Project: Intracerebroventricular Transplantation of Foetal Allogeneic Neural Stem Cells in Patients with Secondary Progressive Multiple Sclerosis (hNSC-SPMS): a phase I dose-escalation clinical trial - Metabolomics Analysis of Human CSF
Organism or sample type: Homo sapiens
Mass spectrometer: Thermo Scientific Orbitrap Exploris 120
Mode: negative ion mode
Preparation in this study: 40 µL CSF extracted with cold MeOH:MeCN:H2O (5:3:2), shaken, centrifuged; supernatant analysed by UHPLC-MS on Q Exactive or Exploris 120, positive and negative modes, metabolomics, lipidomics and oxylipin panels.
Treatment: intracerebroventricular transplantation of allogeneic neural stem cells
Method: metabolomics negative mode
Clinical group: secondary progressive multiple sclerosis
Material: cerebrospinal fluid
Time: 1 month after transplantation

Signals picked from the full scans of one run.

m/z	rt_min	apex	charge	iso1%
138.0197	1.97	1.9e5	-	-
256.2363	1.97	1.8e5	-	-
226.9868	1.97	1.8e5	-	-
235.0648	1.97	1.2e5	-	-
323.1688	1.97	1.1e5	-	-
302.0595	1.97	7.7e4	-	-
379.1560	1.97	2.2e5	-	-
329.2882	1.97	1.3e5	-	-
161.0608	1.97	9.0e4	-	-
369.1272	1.97	7.9e4	-	-
279.1636	1.98	1.0e6	1	13
747.5660	1.98	1.0e6	-	-
299.0265	1.98	6.3e5	-	-
601.3231	1.98	5.5e5	1	29
168.0302	1.98	4.6e5	-	-
329.1970	1.98	3.7e5	-	-
271.1551	1.98	2.5e5	-	-
445.2391	1.98	9.6e4	-	-
401.2180	1.98	9.3e4	-	-
313.0420	1.98	8.3e4	-	-
869.6750	1.98	7.8e4	-	-
256.1918	1.98	1.5e5	-	-
177.0921	1.98	1.0e5	-	-
463.1128	1.98	9.6e4	-	-
284.1033	1.98	6.3e4	-	-
305.2156	1.99	9.0e5	1	14
419.1514	1.99	3.6e5	1	21
201.1496	1.99	2.2e5	-	-
253.0753	1.99	2.1e5	-	-
332.1739	1.99	1.0e5	-	-
281.1395	1.99	6.8e4	-	-
329.2334	1.99	2.7e5	-	-
443.2421	1.99	2.1e5	1	29
277.1445	1.99	1.8e5	-	-
722.5129	1.99	9.3e4	-	-
150.0019	2.00	3.6e5	-	-
828.5766	2.00	3.3e5	-	-
337.1845	2.00	9.1e4	-	-
239.0233	2.00	8.7e4	-	-
898.5789	2.00	7.8e4	-	-
390.2944	2.00	7.5e4	-	-
149.0608	2.00	1.3e6	1	10
817.5795	2.00	1.0e6	-	-
778.5603	2.00	1.0e6	1	46
761.5815	2.00	9.8e5	-	-
855.5950	2.00	2.4e5	-	-
65.0145	2.00	2.2e5	-	-
393.1715	2.00	1.7e5	-	-
446.1703	2.00	1.3e5	-	-
277.1806	2.00	1.2e5	-	-
714.5081	2.00	1.0e5	-	-
717.5268	2.00	8.0e4	-	-
397.2265	2.01	1.2e6	-	-
255.2330	2.01	9.8e5	-	-
748.5692	2.01	4.8e5	1	29
768.5316	2.01	9.5e4	-	-
303.1814	2.01	9.4e4	-	-
98.9068	2.01	9.2e4	-	-
482.7562	2.01	8.8e4	-	-
751.5481	2.01	8.8e4	-	-
153.8686	2.01	7.0e4	-	-
838.5965	2.01	6.4e4	-	-
844.6073	2.01	9.5e5	-	-
377.0580	2.01	7.4e5	-	-
353.0136	2.01	7.0e5	-	-
441.2528	2.01	6.1e5	-	-
323.1900	2.01	3.5e5	-	-
275.1140	2.01	3.4e5	-	-
178.0768	2.01	3.2e5	-	-
261.0983	2.01	2.9e5	-	-
318.0361	2.01	2.9e5	-	-
321.1195	2.01	2.9e5	-	-
365.0394	2.01	2.5e5	-	-
319.0339	2.01	2.2e5	-	-
878.5918	2.01	1.8e5	1	66
892.6073	2.01	1.7e5	-	-
136.8632	2.01	1.4e5	-	-
367.2618	2.01	1.3e5	-	-
307.1552	2.01	1.2e5	-	-
855.6595	2.01	8.9e4	1	76
737.5371	2.01	8.7e4	-	-
367.0292	2.01	8.1e4	-	-
290.0284	2.01	7.7e4	-	-
833.6095	2.01	7.6e4	-	-
223.0823	2.01	6.3e4	-	-
301.0057	2.01	1.1e6	-	-
792.5760	2.01	1.0e6	1	50
804.5767	2.01	9.6e5	1	42
199.1340	2.01	8.6e5	-	-
819.5956	2.01	4.1e5	-	-
355.0106	2.01	3.6e5	-	-
389.1817	2.01	2.5e5	-	-
302.0051	2.01	2.3e5	-	-
313.0421	2.01	2.2e5	-	-
403.1967	2.01	1.7e5	-	-
129.0921	2.01	1.7e5	-	-
787.5324	2.01	1.6e5	-	-
776.5433	2.01	1.5e5	-	-
820.5636	2.01	1.0e5	-	-
136.9669	2.01	8.4e4	-	-
